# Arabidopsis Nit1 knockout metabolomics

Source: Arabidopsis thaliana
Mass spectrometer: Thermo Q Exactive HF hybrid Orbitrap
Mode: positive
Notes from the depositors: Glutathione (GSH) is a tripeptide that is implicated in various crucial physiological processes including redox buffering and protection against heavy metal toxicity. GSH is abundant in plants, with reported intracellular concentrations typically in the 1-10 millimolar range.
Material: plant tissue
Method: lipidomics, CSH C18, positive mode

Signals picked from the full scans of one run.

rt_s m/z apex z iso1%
248 795.5031 1.2e6 1 43
248 160.0230 5.5e5 - -
248 188.0550 4.9e5 - -
248 714.5003 4.6e5 - -
248 724.4919 2.4e6 1 42
248 750.5051 1.6e6 1 48
248 802.5948 7.3e5 1 47
248 973.5867 6.6e5 - -
248 350.2545 6.3e5 - -
248 689.5351 4.6e5 - -
248 776.2323 1.8e6 - -
249 790.5524 2.9e6 1 47
249 777.2328 1.5e6 - -
249 778.2311 1.2e6 1 59
249 909.5542 1.2e6 1 72
249 812.5797 1.1e6 1 39
249 738.5297 7.1e5 - -
249 182.1275 7.0e5 - -
249 968.6311 6.8e5 1 50
249 893.5898 6.3e5 - -
249 521.4574 6.0e5 1 46
249 182.1325 4.4e5 - -
249 904.5993 3.1e6 1 53
249 806.5578 2.6e6 1 60
249 188.6313 2.4e6 2 12
249 188.6367 1.6e6 - -
249 188.8820 1.1e6 - -
249 590.4853 9.2e5 - -
249 716.5244 8.1e5 - -
249 188.8874 7.6e5 - -
249 832.6089 7.0e5 - -
250 698.4761 1.2e6 1 45
250 190.6286 7.7e5 - -
250 143.3693 6.1e5 - -
250 190.6340 5.1e5 - -
250 670.4695 1.2e6 1 53
250 554.4941 9.3e5 - -
250 359.3159 5.9e5 - -
250 748.5444 5.5e5 - -
250 551.4252 4.3e5 - -
251 686.4754 2.8e6 1 40
251 433.3314 7.6e5 - -
251 171.1492 4.2e5 - -
251 810.5373 1.7e6 1 46
251 192.8721 5.6e5 - -
251 233.1899 4.6e5 - -
251 261.2214 4.5e5 - -
252 191.8839 4.2e6 - -
252 749.5198 4.0e6 1 53
252 793.5588 3.7e6 - -
252 191.8895 2.6e6 - -
252 788.5448 1.9e6 1 61
252 199.1887 1.7e6 - -
252 787.4767 1.7e6 1 41
252 599.5044 1.7e6 1 47
252 836.6260 1.1e6 - -
252 146.8640 1.1e6 - -
252 731.5100 1.1e6 - -
252 340.3577 9.7e5 - -
252 772.5463 9.6e5 - -
252 604.4930 9.0e5 - -
252 447.3471 7.7e5 - -
252 247.1668 6.1e5 - -
252 934.5685 5.9e5 - -
252 435.3601 5.8e5 - -
252 337.2738 4.5e6 1 17
252 307.2268 2.9e6 1 11
252 547.4725 1.7e6 - -
252 808.5562 1.0e6 1 65
252 235.2058 8.0e5 - -
252 836.5794 6.8e5 - -
252 147.1151 5.3e5 - -
252 232.1197 1.3e6 - -
253 803.5367 3.2e6 - -
254 124.9999 1.1e6 - -
254 806.5490 8.2e5 - -
254 780.1766 1.8e6 - -
255 257.2112 3.6e6 - -
255 304.2133 1.6e6 - -
255 215.0876 5.9e5 - -
255 184.0734 4.2e6 - -
255 439.3786 2.6e6 - -
256 239.1532 2.5e6 - -
256 597.4836 2.4e6 - -
256 239.4043 1.8e6 - -
256 239.1606 1.6e6 - -
256 739.5108 2.0e6 - -
257 451.3574 3.4e6 1 39
257 429.3728 3.1e6 - -
258 757.5242 3.1e6 1 41
258 543.4054 1.2e6 - -
258 153.3677 2.7e6 - -
258 333.2424 2.6e6 - -
258 819.5714 2.5e6 - -
258 792.9699 2.1e6 1 54
258 153.3717 2.0e6 - -
258 503.3735 1.5e6 - -
258 497.3112 1.4e6 - -
258 153.6187 1.3e6 - -
258 261.2215 1.2e6 - -
258 153.6222 7.5e5 - -
258 353.2684 6.1e5 - -
258 198.8897 4.8e5 - -
258 417.3157 2.2e6 - -
258 630.5091 2.1e6 1 22
258 862.6405 1.7e6 1 72
259 143.3693 1.6e6 - -
259 143.3728 1.2e6 - -
260 141.0005 3.8e6 - -
260 216.0957 8.0e5 - -
260 190.6286 1.5e6 - -
260 190.6340 1.1e6 - -
260 556.4575 7.7e5 - -
260 190.8796 7.1e5 - -
260 143.6203 5.4e5 - -
260 465.2616 5.4e5 - -
260 185.6316 4.5e5 - -
260 790.5636 2.0e6 1 57
260 767.4848 1.9e6 1 48
260 918.6145 1.1e6 1 56
260 143.8732 8.8e5 - -
260 143.8766 6.8e5 - -
260 213.1363 6.4e5 - -
261 447.3472 1.1e6 - -
261 569.4357 5.8e5 - -
262 416.3889 3.7e6 1 31
262 855.5698 1.7e6 - -
262 359.3157 5.2e5 - -
262 201.6391 4.5e5 - -
262 184.6288 3.4e6 - -
262 597.4878 2.7e6 1 39
262 184.8742 2.2e6 - -
262 184.8795 1.6e6 - -
262 857.5159 7.9e5 1 59
262 192.1351 5.9e5 - -
262 445.3681 5.8e5 - -
262 245.6575 5.1e5 - -
262 825.6136 5.0e5 - -
262 641.5146 4.4e6 1 53
262 752.5224 4.1e6 1 41
262 774.5646 1.8e6 1 43
262 862.5703 5.6e5 - -
262 784.5487 5.1e5 - -
264 716.5683 3.5e6 1 38
264 411.7862 2.1e6 2 48
264 760.4880 2.1e6 1 52
264 944.6310 1.2e6 1 68
264 549.4883 1.1e6 1 42
264 341.3056 7.2e5 - -
264 926.5360 6.3e5 - -
264 702.5526 5.7e5 - -
264 403.7705 5.6e5 - -
264 930.6163 1.8e6 1 51
264 949.5872 9.6e5 1 64
264 182.6314 7.6e5 - -
264 759.5030 6.7e5 - -
264 159.0112 5.8e5 - -
264 182.6366 5.2e5 - -
264 702.5027 4.8e5 - -
264 228.1051 4.8e5 - -
264 219.0477 7.1e5 - -
264 160.0230 5.4e5 - -
265 194.1542 1.8e6 1 14
265 935.5714 1.7e6 1 59
265 131.1625 1.3e6 - -
265 785.5183 2.1e6 1 43
265 905.5802 1.6e6 1 50
265 911.5723 1.4e6 1 49
265 601.5197 1.3e6 1 44
265 878.5764 1.3e6 1 48
265 214.0803 1.3e6 - -
265 771.5026 9.0e5 1 58
265 366.2642 7.7e5 1 26
265 200.0739 6.8e5 - -
265 861.5501 5.4e5 - -
265 906.6188 5.3e5 1 59
265 716.2310 4.8e5 1 58
265 478.3899 4.4e5 1 35
266 236.1678 1.6e6 1 12
266 782.4971 1.5e6 1 47
266 236.0741 8.7e5 - -
266 214.0741 5.2e5 - -
266 187.0577 5.0e5 1 14
267 199.1887 1.8e6 - -
267 300.1448 1.0e6 - -
267 714.5075 3.9e6 - -
267 324.2172 1.7e6 - -
267 301.1410 1.3e6 - -
267 563.4679 1.0e6 1 42
267 770.5789 7.8e5 1 42
267 769.4893 6.2e5 1 47
267 722.4742 5.7e5 1 40
267 209.0810 5.7e5 - -
267 436.3424 5.1e5 1 28
267 281.1652 5.1e5 - -
267 258.0979 4.9e5 - -
267 719.4635 4.7e5 1 53
267 693.4475 4.6e5 1 46
267 763.4778 4.4e5 - -
267 716.5153 4.4e5 - -
